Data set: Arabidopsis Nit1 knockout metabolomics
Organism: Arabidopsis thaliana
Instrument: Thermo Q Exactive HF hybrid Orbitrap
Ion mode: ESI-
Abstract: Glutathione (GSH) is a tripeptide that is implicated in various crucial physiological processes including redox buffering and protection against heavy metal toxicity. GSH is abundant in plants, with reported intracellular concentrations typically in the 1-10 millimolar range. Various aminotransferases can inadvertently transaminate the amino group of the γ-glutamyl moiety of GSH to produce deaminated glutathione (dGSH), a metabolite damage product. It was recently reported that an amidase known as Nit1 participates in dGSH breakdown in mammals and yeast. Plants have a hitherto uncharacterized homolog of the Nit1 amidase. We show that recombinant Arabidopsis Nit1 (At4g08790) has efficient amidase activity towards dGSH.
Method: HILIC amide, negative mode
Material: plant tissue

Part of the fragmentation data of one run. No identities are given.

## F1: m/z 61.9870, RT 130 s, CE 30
HIGH: [61.987]

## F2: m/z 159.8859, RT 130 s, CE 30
HIGH: [61.987 159.886]
LOW: [113.893 113.925]

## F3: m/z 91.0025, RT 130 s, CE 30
HIGH: [58.941]

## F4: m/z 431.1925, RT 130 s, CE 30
HIGH: [59.013 61.987 71.013 89.023 119.034 205.123 431.193]
MID: [101.023 113.023]
LOW: [143.034 179.055 182.786]

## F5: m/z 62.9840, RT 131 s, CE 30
HIGH: [62.984]
MID: [62.991]

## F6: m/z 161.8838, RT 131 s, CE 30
HIGH: [61.987 115.920]
MID: [161.884]

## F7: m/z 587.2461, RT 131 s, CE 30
HIGH: [61.987]

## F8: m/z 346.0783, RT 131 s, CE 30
HIGH: [61.987]

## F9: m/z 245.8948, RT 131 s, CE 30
HIGH: [61.987]
MID: [199.901 245.895]
LOW: [153.908]

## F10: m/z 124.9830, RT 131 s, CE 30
HIGH: [61.987]
MID: [63.312 64.572 71.870 85.728 104.432]

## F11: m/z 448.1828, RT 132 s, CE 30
HIGH: [61.987]

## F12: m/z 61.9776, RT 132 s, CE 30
HIGH: [61.987]

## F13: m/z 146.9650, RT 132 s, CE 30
HIGH: [61.987]
MID: [87.007]
LOW: [59.012]

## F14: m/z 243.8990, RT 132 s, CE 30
HIGH: [61.987 197.906]
MID: [243.899]
LOW: [103.919 151.913 215.920]

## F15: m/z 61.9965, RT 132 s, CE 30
HIGH: [61.987]

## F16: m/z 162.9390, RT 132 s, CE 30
HIGH: [61.987]
MID: [116.920]

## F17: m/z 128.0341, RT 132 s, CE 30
HIGH: [128.034]
LOW: [65.012 81.148 82.029 93.398 119.246]

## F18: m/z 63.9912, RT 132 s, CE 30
HIGH: [63.991]

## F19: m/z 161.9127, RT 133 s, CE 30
HIGH: [61.987 115.920]
MID: [161.913]

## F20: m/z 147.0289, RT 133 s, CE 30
HIGH: [61.987]
MID: [87.008]
LOW: [59.013]

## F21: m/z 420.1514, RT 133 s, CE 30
HIGH: [61.987]

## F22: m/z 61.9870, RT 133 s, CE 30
HIGH: [61.987]

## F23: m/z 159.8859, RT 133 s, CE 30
HIGH: [61.987 159.886]
LOW: [113.893 113.925]

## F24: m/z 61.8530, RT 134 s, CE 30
HIGH: [61.987]

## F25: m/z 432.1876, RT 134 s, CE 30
HIGH: [61.987]

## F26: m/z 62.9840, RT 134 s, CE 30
HIGH: [62.984]
MID: [62.991]

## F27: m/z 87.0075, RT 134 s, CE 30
HIGH: [87.008]
LOW: [70.892 71.200 72.992 85.133]

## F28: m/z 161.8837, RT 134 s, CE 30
HIGH: [61.987 115.920]
MID: [161.884]

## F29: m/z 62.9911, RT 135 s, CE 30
HIGH: [62.984]
MID: [62.991]

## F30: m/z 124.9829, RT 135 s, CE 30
HIGH: [52.207 61.987 66.630 82.449 88.046 89.475 102.728]

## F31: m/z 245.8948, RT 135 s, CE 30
HIGH: [61.987]
MID: [199.901 245.895]

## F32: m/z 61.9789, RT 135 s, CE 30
HIGH: [61.987]

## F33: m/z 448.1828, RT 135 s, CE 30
HIGH: [61.987]

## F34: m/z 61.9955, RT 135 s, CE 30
HIGH: [61.987]

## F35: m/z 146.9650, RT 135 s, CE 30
HIGH: [61.987]
LOW: [87.008]

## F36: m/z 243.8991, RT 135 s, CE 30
HIGH: [61.987 197.906 243.899]
LOW: [151.913]

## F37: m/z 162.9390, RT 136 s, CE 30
HIGH: [61.987]
MID: [116.920]

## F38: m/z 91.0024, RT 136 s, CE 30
HIGH: [52.023 53.934 54.001 66.054 70.880 73.874 75.092 76.916 79.047 87.918]

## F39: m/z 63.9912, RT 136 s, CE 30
HIGH: [63.991]

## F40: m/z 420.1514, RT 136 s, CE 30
HIGH: [61.987]

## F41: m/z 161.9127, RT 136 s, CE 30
HIGH: [115.920]
MID: [61.987 161.913]

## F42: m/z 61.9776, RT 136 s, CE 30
HIGH: [61.987]

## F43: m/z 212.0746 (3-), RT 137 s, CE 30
HIGH: [212.075]
LOW: [53.017 61.987 63.961 64.969 92.049 110.974 136.043 141.000 146.096 148.112 156.012 216.287]

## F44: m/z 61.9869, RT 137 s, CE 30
HIGH: [61.987]

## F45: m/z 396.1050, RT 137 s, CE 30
HIGH: [61.987]

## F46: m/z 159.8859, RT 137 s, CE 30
HIGH: [61.987 159.886]
MID: [113.925]
LOW: [113.893]

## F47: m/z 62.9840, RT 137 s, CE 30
HIGH: [62.984]
MID: [62.991]

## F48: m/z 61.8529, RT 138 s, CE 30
HIGH: [61.987]

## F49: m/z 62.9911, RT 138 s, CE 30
HIGH: [62.984]
MID: [62.991]

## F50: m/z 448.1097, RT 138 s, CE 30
HIGH: [61.987]

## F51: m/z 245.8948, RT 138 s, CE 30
HIGH: [61.987 245.895]
MID: [199.901]

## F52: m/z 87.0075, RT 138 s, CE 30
HIGH: [87.008]
LOW: [56.470 58.405 59.013 60.477 71.300 72.992 75.509 84.245]

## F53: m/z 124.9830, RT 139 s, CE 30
HIGH: [61.987]
MID: [62.894 90.098]

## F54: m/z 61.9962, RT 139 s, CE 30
HIGH: [61.987]

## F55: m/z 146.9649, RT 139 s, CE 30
HIGH: [61.987]
LOW: [87.007]

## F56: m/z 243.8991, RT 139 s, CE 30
HIGH: [61.987 197.906 243.899]
LOW: [151.913 215.920]

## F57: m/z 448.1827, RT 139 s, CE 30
HIGH: [61.987]

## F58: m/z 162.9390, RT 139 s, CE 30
HIGH: [61.987]
MID: [116.920]

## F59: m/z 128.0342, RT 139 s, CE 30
HIGH: [128.034]
LOW: [61.987 69.935 82.029 94.903]

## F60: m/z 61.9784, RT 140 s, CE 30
HIGH: [61.987]
